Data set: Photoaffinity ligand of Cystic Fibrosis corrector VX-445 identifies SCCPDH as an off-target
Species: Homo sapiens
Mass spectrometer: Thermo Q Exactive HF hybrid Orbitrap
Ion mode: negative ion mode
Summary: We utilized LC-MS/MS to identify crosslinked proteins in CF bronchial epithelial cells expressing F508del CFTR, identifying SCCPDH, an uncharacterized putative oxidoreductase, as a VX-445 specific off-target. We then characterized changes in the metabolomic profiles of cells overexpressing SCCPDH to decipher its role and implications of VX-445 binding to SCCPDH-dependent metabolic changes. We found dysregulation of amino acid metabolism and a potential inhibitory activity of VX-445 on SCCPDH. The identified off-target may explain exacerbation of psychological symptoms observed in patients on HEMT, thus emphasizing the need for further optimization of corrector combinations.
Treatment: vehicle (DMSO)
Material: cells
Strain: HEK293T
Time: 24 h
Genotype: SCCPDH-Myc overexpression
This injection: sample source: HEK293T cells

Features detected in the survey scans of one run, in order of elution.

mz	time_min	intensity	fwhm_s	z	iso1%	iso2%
89.024	11.61	2.5e5	8	-	-	-
134.047	11.61	6.8e4	8	-	-	-
191.019	11.61	1.3e5	3	-	-	-
132.867	11.62	4.6e4	4	-	-	-
95.025	11.64	3.2e4	27	-	-	-
116.928	11.65	1.1e5	7	-	-	-
146.961	11.65	8.9e4	2	-	-	-
121.040	11.67	2.9e4	25	-	-	-
372.462	11.67	2.5e4	8	-	-	-
134.047	11.67	6.2e4	2	-	-	-
146.961	11.68	9.0e4	3	-	-	-
442.018	11.69	2.8e4	57	-	-	-
116.928	11.72	9.5e4	3	-	-	-
100.933	11.73	2.6e4	45	-	-	-
134.047	11.74	7.2e4	7	-	-	-
109.040	11.75	3.9e4	44	-	-	-
107.025	11.75	5.1e4	6	-	-	-
158.978	11.75	4.8e4	17	-	-	-
112.985	11.76	2.0e5	11	-	-	-
132.867	11.76	5.2e4	4	-	-	-
146.960	11.76	8.0e4	1	-	-	-
104.025	11.76	4.0e4	27	-	-	-
121.040	11.76	3.1e4	17	-	-	-
116.928	11.77	1.0e5	4	-	-	-
89.024	11.77	2.5e5	11	-	-	-
78.959	11.80	1.8e5	22	-	-	-
90.010	11.82	5.5e4	15	-	-	-
112.985	11.83	1.9e5	4	-	-	-
116.928	11.83	1.0e5	3	-	-	-
191.019	11.86	2.1e5	15	-	-	-
112.985	11.86	1.9e5	2	-	-	-
683.270	11.86	2.9e4	9	-	-	-
338.989	11.87	1.3e5	10	1	9	-
190.928	11.89	4.7e4	20	-	-	-
116.928	11.90	9.9e4	8	-	-	-
134.047	11.90	6.7e4	4	-	-	-
112.985	11.90	1.9e5	8	-	-	-
90.010	11.93	5.3e4	4	-	-	-
107.025	11.93	4.7e4	15	-	-	-
191.019	11.94	2.2e5	6	-	-	-
134.047	11.97	7.3e4	2	-	-	-
158.978	11.99	4.2e4	6	-	-	-
134.047	12.03	7.2e4	4	-	-	-
112.985	12.03	1.9e5	2	-	-	-
95.025	12.04	3.1e4	12	-	-	-
116.928	12.04	9.3e4	2	-	-	-
146.961	12.05	5.7e4	1	-	-	-
134.047	12.06	6.6e4	3	-	-	-
91.030	12.06	2.9e4	21	-	-	-
132.867	12.07	5.8e4	3	-	-	-
109.040	12.07	3.5e4	8	-	-	-
146.961	12.09	6.1e4	9	-	-	-
194.946	12.10	3.0e4	168	-	-	-
91.030	12.11	3.0e4	3	-	-	-
191.019	12.12	2.3e5	9	-	-	-
134.047	12.12	7.1e4	2	-	-	-
107.025	12.12	4.6e4	4	1	7	-
132.867	12.13	5.8e4	7	-	-	-
90.010	12.13	5.7e4	15	-	-	-
91.030	12.13	2.9e4	1	-	-	-
112.985	12.13	2.0e5	4	-	-	-
89.024	12.13	2.6e5	6	-	-	-
116.928	12.14	9.1e4	2	-	-	-
91.030	12.15	2.6e4	3	-	-	-
112.985	12.16	2.0e5	6	-	-	-
116.928	12.16	8.6e4	5	-	-	-
191.019	12.17	2.3e5	2	-	-	-
78.959	12.17	1.6e5	1	-	-	-
107.025	12.17	4.7e4	2	-	-	-
112.985	12.18	1.9e5	1	-	-	-
132.867	12.21	5.8e4	2	-	-	-
146.961	12.21	5.3e4	3	-	-	-
89.024	12.22	2.4e5	7	-	-	-
78.959	12.22	1.7e5	7	-	-	-
134.047	12.22	7.2e4	4	-	-	-
146.965	12.22	2.5e4	34	-	-	-
112.985	12.23	2.0e5	6	-	-	-
190.928	12.23	5.4e4	20	-	-	-
132.867	12.24	6.1e4	3	-	-	-
90.010	12.24	5.2e4	5	-	-	-
95.025	12.24	3.2e4	21	-	-	-
116.928	12.25	8.6e4	2	-	-	-
146.961	12.27	5.2e4	23	-	-	-
107.025	12.27	5.1e4	6	1	6	-
158.978	12.27	4.4e4	29	-	-	-
112.985	12.30	1.9e5	3	-	-	-
116.928	12.30	8.7e4	3	-	-	-
132.867	12.31	6.5e4	3	-	-	-
216.928	12.31	3.5e4	300	-	-	-
107.025	12.31	4.6e4	2	-	-	-
91.030	12.32	2.9e4	11	-	-	-
134.047	12.32	7.1e4	3	-	-	-
90.010	12.34	5.2e4	3	1	6	-
146.938	12.34	3.5e4	3	-	-	-
191.019	12.36	2.5e5	8	-	-	-
132.867	12.36	6.5e4	3	-	-	-
116.928	12.36	8.3e4	1	-	-	-
134.047	12.36	7.0e4	2	-	-	-
190.928	12.37	5.6e4	7	-	-	-
116.928	12.38	8.1e4	4	-	-	-
91.030	12.38	2.7e4	3	-	-	-
191.019	12.39	2.7e5	3	-	-	-
89.024	12.39	2.4e5	7	-	-	-
112.985	12.40	2.1e5	5	-	-	-
106.041	12.42	6.2e4	11	-	-	-
107.025	12.43	4.7e4	4	-	-	-
78.959	12.44	1.7e5	6	-	-	-
132.867	12.45	7.5e4	4	-	-	-
104.025	12.45	4.4e4	58	-	-	-
121.040	12.45	3.2e4	36	-	-	-
89.024	12.45	2.4e5	4	-	-	-
90.010	12.46	5.6e4	5	-	-	-
134.046	12.46	7.5e4	7	-	-	-
106.040	12.46	5.5e4	2	-	-	-
132.867	12.48	7.1e4	2	-	-	-
191.019	12.49	2.7e5	2	-	-	-
190.928	12.49	5.6e4	4	-	-	-
134.047	12.50	7.2e4	6	-	-	-
90.010	12.50	5.4e4	2	-	-	-
116.928	12.53	8.0e4	6	-	-	-
78.959	12.55	1.6e5	2	-	-	-
132.867	12.55	8.0e4	4	-	-	-
146.938	12.55	4.3e4	14	-	-	-
78.959	12.56	1.6e5	2	-	-	-
89.024	12.58	2.5e5	10	-	-	-
134.047	12.58	7.5e4	2	-	-	-
112.985	12.62	2.1e5	10	-	-	-
134.047	12.63	7.5e4	6	-	-	-
107.025	12.63	5.4e4	13	-	-	-
132.867	12.65	7.6e4	2	-	-	-
106.041	12.68	6.0e4	12	-	-	-
116.928	12.71	7.9e4	8	-	-	-
89.024	12.72	2.5e5	15	-	-	-
111.008	12.72	2.5e4	15	-	-	-
91.030	12.72	3.3e4	21	-	-	-
112.985	12.73	2.1e5	6	-	-	-
132.867	12.73	7.9e4	4	-	-	-
158.978	12.73	3.9e4	33	-	-	-
134.046	12.73	7.2e4	2	-	-	-
116.928	12.76	6.9e4	2	-	-	-
190.928	12.77	6.5e4	7	-	-	-
132.867	12.77	7.5e4	3	-	-	-
132.867	12.80	8.2e4	6	-	-	-
107.025	12.80	4.9e4	12	1	6	-
121.040	12.80	3.1e4	20	-	-	-
116.928	12.82	7.2e4	4	-	-	-
190.928	12.82	6.4e4	2	-	-	-
112.985	12.84	2.0e5	6	-	-	-
134.047	12.84	7.5e4	10	-	-	-
111.008	12.84	2.6e4	9	-	-	-
90.010	12.84	6.0e4	23	1	6	-
106.041	12.85	5.3e4	5	-	-	-
78.959	12.85	1.6e5	9	-	-	-
190.928	12.85	6.2e4	1	-	-	-
104.025	12.86	4.4e4	30	1	6	-
505.989	12.86	3.1e4	87	-	-	-
91.030	12.88	3.4e4	12	-	-	-
116.928	12.88	6.8e4	2	-	-	-
146.938	12.90	5.0e4	7	-	-	-
558.901	12.90	2.5e4	124	-	-	-
146.938	12.92	3.9e4	2	-	-	-
116.928	12.93	7.3e4	8	-	-	-
134.047	12.93	7.8e4	2	-	-	-
132.867	12.94	8.8e4	4	-	-	-
190.928	12.94	6.5e4	7	-	-	-
112.985	12.94	2.1e5	13	-	-	-
91.030	12.94	3.2e4	8	-	-	-
116.025	12.95	2.7e4	108	-	-	-
106.041	12.95	6.7e4	6	-	-	-
134.047	12.98	8.2e4	4	-	-	-
89.024	13.01	2.3e5	3	-	-	-
190.928	13.01	6.4e4	3	-	-	-
90.010	13.02	5.9e4	18	-	-	-
78.959	13.03	1.6e5	14	-	-	-
146.938	13.03	5.0e4	7	-	-	-
111.008	13.03	2.8e4	22	-	-	-
190.928	13.03	6.1e4	1	-	-	-
604.907	13.04	4.5e4	157	-	-	-
132.867	13.04	8.1e4	4	-	-	-
106.041	13.05	5.7e4	4	1	8	-
134.047	13.06	8.1e4	3	-	-	-
132.867	13.07	8.3e4	6	-	-	-
146.961	13.07	3.6e4	92	-	-	-
91.030	13.10	2.8e4	2	-	-	-
134.047	13.11	7.5e4	3	-	-	-
190.928	13.11	6.3e4	5	-	-	-
106.041	13.11	6.2e4	3	-	-	-
146.938	13.11	4.5e4	10	-	-	-
95.025	13.12	3.4e4	53	-	-	-
91.030	13.13	2.9e4	4	-	-	-
116.928	13.15	6.4e4	2	-	-	-
107.025	13.16	5.2e4	22	-	-	-
190.928	13.17	5.9e4	2	-	-	-
134.047	13.17	7.5e4	4	-	-	-
132.867	13.18	8.2e4	3	-	-	-
116.928	13.18	6.8e4	10	-	-	-
106.041	13.20	5.9e4	6	-	-	-
89.024	13.21	2.4e5	15	-	-	-
134.047	13.22	8.0e4	4	-	-	-
132.867	13.22	7.8e4	3	-	-	-
190.928	13.22	6.5e4	3	-	-	-
158.978	13.23	3.6e4	11	-	-	-
132.867	13.26	8.0e4	1	-	-	-
106.041	13.28	6.6e4	2	-	-	-
132.867	13.29	8.9e4	2	-	-	-
112.985	13.30	2.1e5	29	-	-	-
116.928	13.31	6.5e4	2	-	-	-
132.867	13.33	8.2e4	2	-	-	-
91.030	13.33	3.1e4	17	-	-	-
134.047	13.33	7.4e4	5	-	-	-
576.912	13.33	2.9e4	136	-	-	-
116.928	13.35	6.6e4	2	-	-	-
146.965	13.35	3.0e4	59	-	-	-
132.867	13.36	7.7e4	1	-	-	-
106.041	13.38	7.4e4	6	-	-	-
116.928	13.39	6.6e4	3	-	-	-
109.040	13.40	4.0e4	87	-	-	-
190.928	13.41	7.0e4	9	-	-	-
78.959	13.43	1.4e5	17	-	-	-
95.025	13.43	3.5e4	18	-	-	-
134.046	13.44	7.8e4	4	-	-	-
90.010	13.44	5.8e4	4	-	-	-
116.928	13.47	6.9e4	3	-	-	-
190.928	13.47	6.2e4	5	-	-	-
91.030	13.47	3.0e4	2	-	-	-
107.025	13.48	4.8e4	3	-	-	-
116.928	13.52	6.4e4	6	-	-	-
146.938	13.52	4.3e4	3	-	-	-
132.867	13.53	8.3e4	12	-	-	-
106.041	13.53	8.9e4	12	-	-	-
107.025	13.53	4.9e4	3	-	-	-
89.024	13.54	2.3e5	5	-	-	-
90.010	13.54	5.7e4	4	1	4	-
91.030	13.54	3.1e4	7	-	-	-
109.040	13.55	4.0e4	4	-	-	-
111.008	13.55	2.9e4	18	-	-	-
190.928	13.58	6.3e4	3	-	-	-
132.867	13.59	8.2e4	3	-	-	-
134.047	13.62	7.3e4	1	-	-	-
91.030	13.63	3.0e4	3	-	-	-
112.985	13.63	2.1e5	5	-	-	-
190.928	13.63	6.9e4	4	-	-	-
116.928	13.63	6.8e4	3	-	-	-
95.025	13.63	3.4e4	9	-	-	-
111.008	13.64	2.9e4	10	-	-	-
134.046	13.65	8.1e4	3	-	-	-
89.024	13.65	2.3e5	4	-	-	-
90.010	13.65	5.7e4	5	-	-	-
107.025	13.65	5.3e4	8	-	-	-
83.025	13.67	2.8e4	147	-	-	-
116.025	13.67	2.6e4	5	-	-	-
78.959	13.69	1.4e5	3	-	-	-
146.938	13.69	4.7e4	31	-	-	-
78.959	13.71	1.4e5	1	-	-	-
106.041	13.71	7.1e4	6	-	-	-
190.928	13.71	6.0e4	6	-	-	-
116.928	13.71	5.9e4	3	-	-	-
91.030	13.71	3.0e4	6	-	-	-
78.959	13.72	1.4e5	3	-	-	-
90.010	13.73	5.4e4	2	-	-	-
107.025	13.74	5.1e4	4	-	-	-
89.024	13.75	2.4e5	4	-	-	-
134.046	13.75	7.9e4	5	-	-	-
104.025	13.76	4.4e4	22	1	6	-
158.978	13.76	3.4e4	69	-	-	-
78.959	13.77	1.4e5	3	-	-	-
90.010	13.78	5.8e4	5	-	-	-
104.025	13.78	3.9e4	2	-	-	-
134.047	13.79	8.1e4	2	-	-	-
146.965	13.79	3.5e4	22	-	-	-
132.867	13.79	8.7e4	20	-	-	-
107.025	13.79	5.4e4	1	-	-	-
112.985	13.80	2.1e5	8	-	-	-
106.041	13.80	7.7e4	9	1	6	-
190.928	13.81	6.2e4	6	1	4	-
91.030	13.81	3.1e4	8	-	-	-
134.047	13.82	8.2e4	2	-	-	-
95.025	13.83	3.5e4	25	-	-	-
121.040	13.86	3.3e4	35	-	-	-
89.024	13.87	2.2e5	4	-	-	-
90.010	13.88	5.6e4	6	-	-	-
104.025	13.88	4.4e4	12	-	-	-
112.985	13.89	2.0e5	2	-	-	-
134.046	13.89	7.7e4	5	-	-	-
112.985	13.92	2.1e5	11	-	-	-
164.956	13.93	3.6e4	222	-	-	-
78.959	13.94	1.4e5	6	-	-	-
134.046	13.95	7.7e4	4	-	-	-
91.030	13.95	3.0e4	7	-	-	-
89.024	13.97	2.3e5	3	-	-	-
90.010	13.97	5.3e4	3	-	-	-
78.959	13.97	1.4e5	6	-	-	-
121.040	13.98	3.7e4	12	-	-	-
116.928	13.99	6.4e4	9	-	-	-
132.867	14.00	8.0e4	4	-	-	-
134.046	14.01	7.5e4	2	-	-	-
107.025	14.03	5.5e4	3	-	-	-
104.025	14.03	4.3e4	8	1	7	-
106.041	14.04	8.9e4	6	1	6	-
89.024	14.05	2.3e5	6	-	-	-
78.959	14.06	1.3e5	1	-	-	-
116.025	14.06	2.8e4	44	-	-	-
91.030	14.07	3.3e4	8	-	-	-
132.867	14.08	8.4e4	5	-	-	-
78.959	14.09	1.3e5	2	-	-	-
107.025	14.09	6.0e4	4	-	-	-
191.019	14.11	2.6e5	2	-	-	-
112.985	14.11	2.2e5	2	-	-	-
106.041	14.11	7.0e4	1	-	-	-
112.985	14.14	2.0e5	2	-	-	-
132.867	14.14	8.5e4	3	-	-	-
106.041	14.14	6.4e4	6	-	-	-
134.047	14.14	8.3e4	7	-	-	-
90.010	14.14	5.8e4	15	-	-	-
104.025	14.16	4.5e4	4	-	-	-
112.985	14.18	2.2e5	6	-	-	-
78.959	14.18	1.4e5	8	-	-	-
91.030	14.18	3.2e4	4	-	-	-
107.025	14.19	5.3e4	16	-	-	-
121.040	14.19	3.4e4	3	-	-	-
116.928	14.20	5.9e4	5	-	-	-
146.965	14.21	3.9e4	18	-	-	-
111.008	14.21	2.4e4	20	-	-	-
91.030	14.22	3.1e4	14	-	-	-
132.867	14.23	9.0e4	6	-	-	-
134.046	14.23	8.2e4	6	-	-	-
190.928	14.23	6.3e4	23	-	-	-
104.025	14.23	4.2e4	2	-	-	-
89.024	14.24	2.1e5	2	-	-	-
111.008	14.25	2.4e4	11	-	-	-
78.959	14.27	1.3e5	4	-	-	-
134.047	14.29	8.0e4	3	-	-	-
146.965	14.30	3.8e4	5	-	-	-
132.867	14.31	9.2e4	6	-	-	-
109.040	14.31	4.3e4	49	1	7	-
106.041	14.33	7.4e4	10	1	6	-
104.025	14.33	4.5e4	3	-	-	-
78.959	14.34	1.3e5	3	-	-	-
90.010	14.34	5.7e4	3	-	-	-
190.928	14.34	6.6e4	9	1	4	-
92.996	14.34	2.4e4	78	-	-	-
89.024	14.35	2.3e5	17	-	-	-
134.046	14.35	7.8e4	1	-	-	-
146.965	14.35	3.8e4	3	-	-	-
95.025	14.36	3.9e4	25	-	-	-
78.959	14.37	1.3e5	4	-	-	-
132.867	14.37	8.9e4	2	-	-	-
116.025	14.38	2.6e4	13	-	-	-
134.047	14.38	7.7e4	2	1	8	-
116.928	14.38	5.9e4	8	-	-	-
134.047	14.39	7.1e4	2	1	8	-
109.040	14.41	4.5e4	10	-	-	-
146.965	14.41	4.3e4	2	-	-	-
112.985	14.41	2.2e5	7	-	-	-
107.025	14.41	4.9e4	2	-	-	-
134.047	14.42	7.9e4	2	-	-	-
146.938	14.43	4.3e4	21	-	-	-
112.985	14.44	2.1e5	1	-	-	-
116.928	14.44	5.8e4	1	-	-	-
106.041	14.44	6.6e4	3	-	-	-
191.019	14.45	2.5e5	2	-	-	-
132.867	14.45	9.5e4	6	-	-	-
106.041	14.46	8.3e4	2	-	-	-
90.010	14.46	5.9e4	6	-	-	-
91.030	14.46	3.2e4	4	-	-	-
191.019	14.47	2.5e5	2	-	-	-
116.928	14.48	6.0e4	3	-	-	-
89.024	14.49	2.3e5	12	-	-	-
112.985	14.49	2.2e5	8	-	-	-
134.047	14.49	8.7e4	4	-	-	-
107.025	14.49	5.8e4	11	-	-	-
106.041	14.50	5.7e4	1	-	-	-
191.019	14.51	2.4e5	3	-	-	-
116.928	14.51	6.0e4	4	-	-	-
146.965	14.51	4.5e4	11	-	-	-
132.867	14.53	9.0e4	3	-	-	-
83.025	14.53	3.3e4	28	-	-	-
190.928	14.53	6.6e4	14	-	-	-
106.041	14.54	1.0e5	11	1	7	-
91.030	14.54	3.4e4	6	-	-	-
191.019	14.57	2.4e5	2	-	-	-
132.867	14.57	9.4e4	6	-	-	-
116.928	14.58	5.9e4	4	-	-	-
174.956	14.58	2.6e5	3	-	-	-
78.959	14.58	1.3e5	20	-	-	-
146.965	14.58	4.6e4	4	-	-	-
191.019	14.59	2.4e5	2	-	-	-
146.938	14.59	4.2e4	8	-	-	-
104.025	14.60	4.5e4	11	-	-	-
134.046	14.61	7.8e4	8	-	-	-
95.025	14.62	3.5e4	5	-	-	-
89.024	14.62	2.2e5	5	-	-	-
107.025	14.62	5.5e4	3	-	-	-
109.040	14.62	4.5e4	6	-	-	-
91.030	14.62	3.1e4	4	-	-	-
146.965	14.63	4.3e4	4	-	-	-
174.956	14.64	2.6e5	2	-	-	-
191.019	14.65	2.2e5	1	-	-	-
90.010	14.66	6.1e4	5	-	-	-
121.040	14.66	3.5e4	32	-	-	-
